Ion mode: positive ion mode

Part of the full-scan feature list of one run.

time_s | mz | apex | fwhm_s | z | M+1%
1025 | 628.575 | 2.4e1 | 5 | - | -
1025 | 677.666 | 1.9e1 | 5 | - | -
1025 | 526.429 | 1.8e1 | 3 | - | -
1026 | 562.528 | 3.3e1 | 6 | - | -
1026 | 540.546 | 3.2e1 | 5 | - | -
1026 | 581.591 | 2.0e1 | 7 | - | -
1026 | 707.495 | 8.2e0 | 5 | - | -
1026 | 470.485 | 6.1e0 | 5 | - | -
1026 | 632.607 | 4.0e1 | 8 | - | -
1026 | 443.343 | 2.6e1 | 4 | - | -
1026 | 531.481 | 1.6e1 | 3 | - | -
1026 | 625.641 | 1.6e1 | 6 | - | -
1027 | 578.565 | 4.6e1 | 8 | 1 | 61
1027 | 250.186 | 3.9e1 | 4 | - | -
1027 | 747.544 | 3.4e1 | 5 | - | -
1027 | 658.634 | 3.3e1 | 8 | - | -
1027 | 635.626 | 2.7e1 | 4 | - | -
1027 | 545.480 | 1.3e1 | 4 | - | -
1027 | 742.508 | 3.8e1 | 7 | - | -
1027 | 619.600 | 3.2e1 | 5 | - | -
1027 | 602.562 | 2.9e1 | 7 | - | -
1027 | 649.642 | 2.9e1 | 4 | - | -
1027 | 102.093 | 1.6e1 | 6 | - | -
1027 | 504.457 | 1.2e1 | 8 | - | -
1028 | 576.550 | 4.4e1 | 4 | - | -
1028 | 596.609 | 3.9e1 | 9 | - | -
1028 | 581.576 | 3.2e1 | 16 | - | -
1028 | 656.622 | 3.0e1 | 4 | - | -
1028 | 158.967 | 1.8e1 | 4 | - | -
1028 | 215.135 | 1.8e1 | 7 | - | -
1028 | 482.479 | 1.6e1 | 4 | - | -
1028 | 797.675 | 1.2e1 | 4 | - | -
1028 | 105.956 | 1.0e1 | 8 | - | -
1028 | 660.640 | 3.6e1 | 10 | - | -
1028 | 553.549 | 2.6e1 | 9 | - | -
1028 | 438.405 | 1.1e1 | 3 | - | -
1029 | 672.636 | 2.5e1 | 9 | - | -
1029 | 406.332 | 1.9e1 | 6 | - | -
1029 | 533.482 | 1.7e1 | 5 | - | -
1029 | 111.021 | 1.6e1 | 8 | - | -
1029 | 604.576 | 4.8e1 | 6 | - | -
1029 | 636.635 | 4.7e1 | 6 | - | -
1029 | 684.208 | 3.6e1 | 7 | - | -
1029 | 547.498 | 1.9e1 | 9 | - | -
1029 | 686.210 | 1.7e1 | 4 | - | -
1029 | 519.452 | 1.6e1 | 7 | - | -
1029 | 556.470 | 7.8e0 | 4 | - | -
1030 | 582.595 | 4.3e1 | 6 | - | -
1030 | 568.581 | 3.6e1 | 11 | - | -
1030 | 630.588 | 3.3e1 | 11 | - | -
1030 | 678.681 | 3.0e1 | 4 | - | -
1030 | 217.111 | 2.4e1 | 6 | - | -
1030 | 229.142 | 1.6e1 | 5 | - | -
1030 | 532.484 | 1.6e1 | 5 | - | -
1030 | 393.308 | 1.5e1 | 7 | - | -
1030 | 484.492 | 1.3e1 | 8 | - | -
1030 | 594.595 | 5.1e1 | 6 | - | -
1030 | 622.635 | 4.8e1 | 5 | - | -
1030 | 636.645 | 4.5e1 | 11 | - | -
1030 | 633.605 | 3.5e1 | 5 | - | -
1030 | 441.308 | 3.1e1 | 10 | - | -
1030 | 631.597 | 2.6e1 | 5 | - | -
1030 | 551.541 | 2.3e1 | 8 | - | -
1031 | 564.548 | 3.9e1 | 12 | - | -
1031 | 574.538 | 2.7e1 | 4 | - | -
1031 | 652.685 | 2.5e1 | 3 | - | -
1031 | 102.095 | 1.6e1 | 4 | - | -
1031 | 673.600 | 1.2e1 | 4 | - | -
1031 | 650.654 | 3.4e1 | 5 | - | -
1031 | 588.546 | 3.2e1 | 4 | - | -
1031 | 536.516 | 3.0e1 | 5 | - | -
1031 | 549.514 | 3.0e1 | 8 | - | -
1031 | 563.522 | 2.8e1 | 4 | - | -
1031 | 601.544 | 2.4e1 | 8 | - | -
1031 | 572.519 | 1.5e1 | 7 | - | -
1031 | 468.445 | 9.1e0 | 4 | - | -
1032 | 624.644 | 3.2e1 | 4 | - | -
1032 | 688.656 | 2.7e1 | 4 | - | -
1032 | 112.088 | 1.9e1 | 4 | - | -
1032 | 700.220 | 1.7e1 | 7 | - | -
1032 | 506.474 | 1.6e1 | 5 | - | -
1032 | 627.555 | 1.5e1 | 4 | - | -
1032 | 726.662 | 1.2e1 | 5 | - | -
1032 | 674.651 | 3.2e1 | 9 | - | -
1032 | 690.673 | 2.7e1 | 5 | - | -
1032 | 408.370 | 1.6e1 | 4 | - | -
1032 | 301.161 | 1.4e1 | 3 | - | -
1032 | 533.471 | 1.4e1 | 4 | - | -
1033 | 535.512 | 2.0e1 | 5 | - | -
1033 | 634.620 | 4.7e1 | 7 | - | -
1033 | 618.598 | 4.3e1 | 13 | - | -
1033 | 658.611 | 3.5e1 | 2 | - | -
1033 | 523.498 | 2.0e1 | 5 | - | -
1034 | 547.491 | 2.3e1 | 6 | - | -
1034 | 539.530 | 2.3e1 | 11 | - | -
1034 | 561.505 | 2.0e1 | 6 | - | -
1035 | 540.551 | 4.1e1 | 6 | - | -
1035 | 676.653 | 3.0e1 | 6 | - | -
1035 | 685.637 | 1.6e1 | 8 | - | -
1035 | 550.533 | 3.9e1 | 33 | - | -
1035 | 662.653 | 3.6e1 | 9 | - | -
1035 | 617.572 | 3.5e1 | 13 | - | -
1035 | 526.530 | 3.2e1 | 4 | - | -
1035 | 265.969 | 3.1e1 | 9 | - | -
1035 | 102.090 | 2.0e1 | 6 | - | -
1035 | 215.130 | 1.8e1 | 8 | - | -
1035 | 558.509 | 1.6e1 | 5 | - | -
1035 | 483.442 | 1.2e1 | 4 | - | -
1035 | 112.094 | 1.0e1 | 3 | - | -
1036 | 600.554 | 2.1e1 | 3 | - | -
1036 | 605.571 | 3.9e1 | 16 | - | -
1036 | 582.585 | 3.8e1 | 6 | - | -
1036 | 111.020 | 1.2e1 | 8 | - | -
1037 | 674.663 | 3.5e1 | 3 | - | -
1037 | 567.565 | 2.8e1 | 11 | - | -
1037 | 508.487 | 2.3e1 | 7 | - | -
1037 | 771.662 | 1.4e1 | 5 | - | -
1037 | 596.616 | 4.4e1 | 8 | - | -
1037 | 607.579 | 3.8e1 | 7 | - | -
1037 | 487.371 | 3.7e1 | 12 | - | -
1037 | 413.273 | 3.5e1 | 11 | - | -
1037 | 633.614 | 3.4e1 | 6 | - | -
1037 | 583.599 | 2.2e1 | 4 | - | -
1037 | 628.562 | 2.0e1 | 6 | - | -
1037 | 665.657 | 1.8e1 | 6 | - | -
1037 | 331.207 | 1.3e1 | 4 | - | -
1037 | 722.704 | 1.2e1 | 4 | - | -
1038 | 634.626 | 5.0e1 | 8 | - | -
1038 | 636.633 | 5.0e1 | 15 | - | -
1038 | 590.564 | 4.6e1 | 5 | - | -
1038 | 443.340 | 4.1e1 | 12 | - | -
1038 | 399.316 | 4.1e1 | 14 | - | -
1038 | 576.553 | 3.7e1 | 11 | - | -
1038 | 554.557 | 3.6e1 | 6 | - | -
1038 | 355.292 | 3.2e1 | 7 | - | -
1038 | 718.666 | 2.6e1 | 5 | - | -
1038 | 215.126 | 2.4e1 | 8 | - | -
1038 | 600.547 | 2.1e1 | 5 | - | -
1038 | 158.968 | 2.0e1 | 3 | - | -
1038 | 525.520 | 1.6e1 | 7 | - | -
1038 | 565.557 | 3.4e1 | 4 | - | -
1038 | 664.676 | 3.0e1 | 5 | - | -
1038 | 617.588 | 2.7e1 | 10 | - | -
1038 | 537.515 | 2.4e1 | 9 | - | -
1038 | 587.517 | 2.2e1 | 12 | - | -
1038 | 696.665 | 2.0e1 | 4 | - | -
1038 | 157.083 | 1.1e1 | 4 | - | -
1039 | 624.635 | 5.0e1 | 6 | - | -
1039 | 552.549 | 4.4e1 | 15 | - | -
1039 | 563.536 | 3.1e1 | 4 | - | -
1039 | 560.515 | 3.0e1 | 6 | - | -
1039 | 523.503 | 2.1e1 | 5 | - | -
1039 | 103.955 | 2.0e1 | 3 | - | -
1039 | 660.652 | 3.9e1 | 5 | - | -
1039 | 572.511 | 1.8e1 | 4 | - | -
1039 | 124.089 | 1.5e1 | 6 | - | -
1039 | 250.183 | 1.3e1 | 6 | - | -
1039 | 149.026 | 1.2e1 | 4 | - | -
1040 | 543.473 | 1.5e1 | 6 | - | -
1040 | 669.594 | 1.4e1 | 4 | - | -
1040 | 469.441 | 8.1e0 | 4 | - | -
1040 | 566.568 | 5.0e1 | 15 | - | -
1040 | 632.619 | 4.3e1 | 5 | - | -
1040 | 638.661 | 3.5e1 | 7 | - | -
1040 | 534.500 | 3.0e1 | 9 | - | -
1040 | 535.508 | 2.5e1 | 3 | - | -
1040 | 700.670 | 2.4e1 | 6 | - | -
1040 | 518.469 | 1.4e1 | 3 | - | -
1040 | 171.148 | 7.1e0 | 4 | - | -
1041 | 692.691 | 3.6e1 | 6 | - | -
1041 | 536.521 | 2.9e1 | 12 | - | -
1041 | 540.539 | 2.7e1 | 4 | - | -
1041 | 690.677 | 2.6e1 | 3 | - | -
1041 | 575.420 | 2.4e1 | 4 | - | -
1041 | 510.486 | 2.0e1 | 4 | - | -
1041 | 577.542 | 3.7e1 | 4 | - | -
1041 | 182.191 | 3.6e1 | 9 | - | -
1041 | 538.532 | 3.3e1 | 8 | - | -
1041 | 672.636 | 3.0e1 | 10 | - | -
1041 | 682.655 | 2.4e1 | 6 | - | -
1041 | 689.588 | 1.8e1 | 5 | - | -
1041 | 797.658 | 8.6e0 | 6 | - | -
1042 | 588.552 | 3.2e1 | 6 | - | -
1042 | 355.282 | 2.5e1 | 5 | - | -
1042 | 147.937 | 1.2e1 | 4 | - | -
1042 | 618.590 | 5.0e1 | 4 | - | -
1042 | 510.503 | 2.5e1 | 4 | - | -
1042 | 706.697 | 2.4e1 | 5 | - | -
1042 | 584.610 | 2.2e1 | 4 | - | -
1042 | 770.755 | 1.1e1 | 5 | - | -
1043 | 579.560 | 3.8e1 | 8 | - | -
1043 | 619.585 | 3.3e1 | 3 | - | -
1043 | 602.567 | 3.0e1 | 11 | - | -
1043 | 226.955 | 2.7e1 | 12 | - | -
1043 | 637.639 | 2.6e1 | 6 | - | -
1043 | 661.642 | 2.3e1 | 5 | - | -
1043 | 571.612 | 1.0e1 | 3 | - | -
1043 | 564.549 | 5.0e1 | 19 | - | -
1043 | 648.639 | 4.6e1 | 25 | - | -
1043 | 595.587 | 3.2e1 | 5 | - | -
1043 | 630.591 | 3.1e1 | 11 | - | -
1043 | 679.710 | 1.5e1 | 5 | - | -
1044 | 558.492 | 1.8e1 | 3 | - | -
1044 | 573.516 | 1.6e1 | 3 | - | -
1044 | 722.681 | 1.5e1 | 7 | - | -
1044 | 584.498 | 8.9e0 | 4 | - | -
1044 | 578.561 | 4.8e1 | 8 | - | -
1044 | 646.628 | 3.9e1 | 8 | - | -
1044 | 670.634 | 2.2e1 | 5 | - | -
1044 | 406.332 | 1.6e1 | 5 | - | -
1045 | 102.129 | 4.9e1 | 29 | - | -
1045 | 551.530 | 2.6e1 | 6 | - | -
1045 | 533.485 | 1.9e1 | 7 | - | -
1045 | 597.599 | 1.9e1 | 3 | - | -
1045 | 728.599 | 1.5e1 | 5 | - | -
1045 | 687.629 | 1.4e1 | 3 | - | -
1045 | 331.209 | 1.3e1 | 3 | - | -
1045 | 574.541 | 2.8e1 | 6 | - | -
1045 | 615.542 | 2.6e1 | 5 | - | -
1045 | 645.607 | 2.4e1 | 6 | - | -
1045 | 627.567 | 2.3e1 | 6 | - | -
1045 | 158.965 | 2.2e1 | 6 | - | -
1045 | 655.598 | 2.1e1 | 5 | - | -
1045 | 103.958 | 1.9e1 | 6 | - | -
1045 | 111.022 | 1.3e1 | 3 | - | -
1045 | 742.735 | 9.9e0 | 5 | - | -
1045 | 112.085 | 9.7e0 | 7 | - | -
1046 | 565.542 | 3.4e1 | 2 | - | -
1046 | 603.568 | 2.8e1 | 7 | - | -
1046 | 643.597 | 2.7e1 | 5 | - | -
1046 | 586.526 | 2.6e1 | 6 | - | -
1046 | 503.427 | 9.1e0 | 5 | - | -
1046 | 562.529 | 4.5e1 | 7 | - | -
1046 | 604.583 | 4.4e1 | 8 | - | -
1046 | 662.659 | 3.8e1 | 4 | - | -
1046 | 590.572 | 3.6e1 | 4 | - | -
1046 | 540.538 | 3.6e1 | 3 | - | -
1046 | 628.571 | 2.8e1 | 7 | - | -
1046 | 629.577 | 2.4e1 | 5 | - | -
1046 | 698.643 | 1.4e1 | 5 | - | -
1046 | 414.282 | 9.2e0 | 4 | - | -
1047 | 406.325 | 1.6e1 | 4 | - | -
1047 | 658.624 | 3.1e1 | 6 | - | -
1047 | 535.506 | 2.5e1 | 6 | - | -
1047 | 528.553 | 1.7e1 | 6 | - | -
1047 | 751.515 | 1.3e1 | 4 | - | -
1048 | 606.586 | 4.9e1 | 5 | - | -
1048 | 273.171 | 4.4e1 | 10 | - | -
1048 | 648.629 | 4.3e1 | 5 | - | -
1048 | 676.669 | 3.7e1 | 5 | - | -
1048 | 593.574 | 3.4e1 | 3 | - | -
1048 | 548.521 | 2.7e1 | 4 | - | -
1048 | 601.518 | 2.6e1 | 5 | - | -
1048 | 534.502 | 2.3e1 | 7 | - | -
1048 | 667.598 | 2.0e1 | 5 | - | -
1048 | 598.545 | 1.7e1 | 4 | - | -
1048 | 797.636 | 1.5e1 | 7 | - | -
1048 | 750.512 | 9.1e0 | 5 | - | -
1048 | 616.572 | 4.1e1 | 26 | - | -
1048 | 581.575 | 3.1e1 | 5 | - | -
1048 | 549.518 | 2.7e1 | 7 | - | -
1048 | 512.509 | 2.3e1 | 2 | - | -
1048 | 600.550 | 2.1e1 | 6 | - | -
1048 | 673.604 | 1.6e1 | 6 | - | -
1048 | 792.703 | 1.1e1 | 4 | - | -
1049 | 688.678 | 3.2e1 | 3 | - | -
1049 | 265.968 | 2.4e1 | 9 | - | -
1049 | 537.522 | 2.0e1 | 4 | - | -
1049 | 508.492 | 1.8e1 | 3 | - | -
1049 | 634.625 | 4.1e1 | 5 | - | -
1049 | 650.644 | 3.7e1 | 6 | - | -
1049 | 562.544 | 2.8e1 | 7 | - | -
1049 | 521.482 | 1.4e1 | 5 | - | -
1050 | 591.562 | 3.7e1 | 8 | - | -
1050 | 567.575 | 2.7e1 | 9 | - | -
1050 | 766.698 | 1.7e1 | 5 | - | -
1050 | 470.470 | 9.1e0 | 6 | - | -
1050 | 593.584 | 3.2e1 | 6 | - | -
1050 | 522.496 | 2.5e1 | 5 | - | -
1050 | 652.682 | 2.3e1 | 5 | - | -
1050 | 560.507 | 2.2e1 | 3 | - | -
1050 | 647.640 | 2.0e1 | 5 | - | -
1050 | 493.454 | 1.1e1 | 3 | - | -
1051 | 623.623 | 3.8e1 | 10 | - | -
1051 | 576.539 | 3.8e1 | 5 | - | -
1051 | 678.666 | 3.6e1 | 3 | - | -
1051 | 605.567 | 3.2e1 | 4 | - | -
1051 | 632.602 | 5.0e1 | 14 | - | -
1051 | 575.547 | 2.9e1 | 3 | - | -
1051 | 565.532 | 2.9e1 | 3 | - | -
1051 | 589.548 | 2.2e1 | 5 | - | -
1051 | 663.656 | 2.0e1 | 6 | - | -
1051 | 259.155 | 1.5e1 | 13 | - | -
1051 | 765.532 | 6.5e0 | 3 | - | -
1052 | 594.586 | 5.2e1 | 6 | - | -
1052 | 563.533 | 3.5e1 | 9 | - | -
1052 | 619.596 | 3.0e1 | 4 | - | -
1052 | 587.528 | 2.8e1 | 8 | - | -
1052 | 660.641 | 2.8e1 | 4 | - | -
1052 | 512.519 | 2.7e1 | 7 | - | -
1052 | 505.457 | 1.1e1 | 3 | - | -
1052 | 621.452 | 7.7e0 | 5 | - | -
1052 | 413.265 | 2.4e1 | 8 | - | -
1052 | 510.504 | 2.3e1 | 8 | - | -
1052 | 112.092 | 2.2e1 | 8 | - | -
1052 | 575.392 | 1.4e1 | 10 | - | -
1053 | 618.588 | 4.2e1 | 9 | - | -
1053 | 577.546 | 3.3e1 | 12 | - | -
1053 | 692.699 | 2.9e1 | 5 | - | -
1053 | 557.488 | 1.5e1 | 6 | - | -
1053 | 750.555 | 1.0e1 | 4 | - | -
1053 | 714.647 | 1.6e1 | 5 | - | -
1054 | 182.191 | 4.1e1 | 7 | - | -
1054 | 662.653 | 3.5e1 | 5 | - | -
1054 | 716.698 | 1.8e1 | 5 | - | -
1054 | 698.634 | 1.8e1 | 5 | - | -
1054 | 604.571 | 3.8e1 | 8 | - | -
1054 | 658.627 | 3.0e1 | 6 | - | -
1054 | 519.465 | 1.5e1 | 6 | - | -
1054 | 355.288 | 1.1e1 | 5 | - | -
1054 | 745.682 | 8.1e0 | 4 | - | -
1054 | 761.729 | 7.1e0 | 5 | - | -
1055 | 693.692 | 1.6e1 | 3 | - | -
1055 | 215.127 | 1.6e1 | 5 | - | -
1055 | 726.678 | 1.4e1 | 6 | - | -
1055 | 669.603 | 1.5e1 | 5 | - | -
1055 | 250.179 | 1.1e1 | 4 | - | -
1055 | 170.093 | 1.1e1 | 5 | - | -
1055 | 482.476 | 8.1e0 | 5 | - | -
1056 | 566.560 | 3.6e1 | 3 | - | -
1056 | 622.623 | 3.6e1 | 5 | - | -
1056 | 568.567 | 3.5e1 | 4 | - | -
1056 | 560.501 | 2.1e1 | 5 | - | -
1056 | 701.681 | 1.4e1 | 9 | - | -
1056 | 558.490 | 1.1e1 | 3 | - | -
1056 | 596.610 | 4.6e1 | 4 | - | -
1056 | 145.990 | 2.6e1 | 7 | - | -
1056 | 615.554 | 2.0e1 | 6 | - | -
1056 | 546.508 | 1.9e1 | 7 | - | -
1056 | 147.986 | 1.7e1 | 5 | - | -
1057 | 621.596 | 3.2e1 | 7 | - | -
1057 | 635.618 | 2.8e1 | 11 | - | -
1057 | 524.528 | 2.7e1 | 4 | - | -
1057 | 548.517 | 2.4e1 | 5 | - | -
1057 | 445.125 | 1.9e1 | 3 | - | -
1057 | 102.090 | 1.6e1 | 7 | - | -
1057 | 141.141 | 1.1e1 | 3 | - | -
1057 | 636.633 | 4.4e1 | 5 | - | -
1057 | 145.987 | 2.7e1 | 9 | - | -
1057 | 567.560 | 2.4e1 | 3 | - | -
1058 | 650.648 | 4.9e1 | 11 | - | -
1058 | 662.664 | 3.6e1 | 3 | - | -
1058 | 681.663 | 2.6e1 | 3 | - | -
1058 | 570.579 | 2.2e1 | 4 | - | -
1058 | 530.844 | 2.0e1 | 10 | - | -
1058 | 401.944 | 2.0e1 | 3 | - | -
1058 | 406.334 | 1.6e1 | 6 | - | -
1058 | 604.582 | 4.6e1 | 3 | - | -
1058 | 498.911 | 4.2e1 | 7 | - | -
1058 | 702.856 | 3.2e1 | 6 | - | -
1058 | 601.543 | 2.5e1 | 6 | - | -
1059 | 566.893 | 4.3e1 | 6 | - | -
1059 | 642.596 | 2.5e1 | 7 | - | -
1059 | 771.655 | 2.4e1 | 3 | - | -
1059 | 326.884 | 2.2e1 | 7 | - | -
1059 | 533.478 | 1.9e1 | 5 | - | -
1059 | 537.911 | 1.9e1 | 5 | - | -
1059 | 741.885 | 1.7e1 | 5 | - | -
1059 | 702.873 | 3.1e1 | 6 | - | -
1060 | 588.545 | 2.8e1 | 12 | - | -
1060 | 589.540 | 2.8e1 | 4 | - | -
1060 | 667.669 | 2.8e1 | 3 | - | -
1060 | 469.937 | 2.6e1 | 5 | - | -
1060 | 129.991 | 2.4e1 | 15 | - | -
1060 | 102.131 | 2.0e1 | 7 | - | -
1060 | 823.682 | 1.5e1 | 9 | - | -
1060 | 605.574 | 4.2e1 | 6 | - | -
1060 | 600.556 | 3.1e1 | 4 | - | -
1060 | 658.632 | 2.4e1 | 5 | - | -
1060 | 462.859 | 1.5e1 | 6 | - | -
1061 | 608.613 | 5.2e1 | 10 | - | -
1061 | 593.584 | 4.1e1 | 4 | - | -
1061 | 551.532 | 3.0e1 | 4 | - | -
1061 | 674.666 | 2.9e1 | 8 | - | -
1061 | 665.678 | 1.6e1 | 7 | - | -
1061 | 569.596 | 1.2e1 | 4 | - | -
1061 | 618.585 | 5.2e1 | 10 | - | -
1061 | 622.632 | 5.1e1 | 6 | - | -
1061 | 591.553 | 3.5e1 | 4 | - | -
1061 | 633.615 | 2.7e1 | 6 | - | -
1061 | 688.702 | 2.5e1 | 5 | - | -
1061 | 635.636 | 2.3e1 | 4 | - | -
1061 | 901.725 | 1.4e1 | 4 | - | -
1061 | 824.704 | 1.4e1 | 3 | - | -
1061 | 170.096 | 8.6e0 | 4 | - | -
1062 | 560.514 | 2.9e1 | 6 | - | -
1062 | 520.485 | 2.3e1 | 7 | - | -
1062 | 610.459 | 2.2e1 | 5 | - | -
1062 | 508.486 | 2.1e1 | 5 | - | -
1062 | 552.552 | 4.2e1 | 2 | - | -
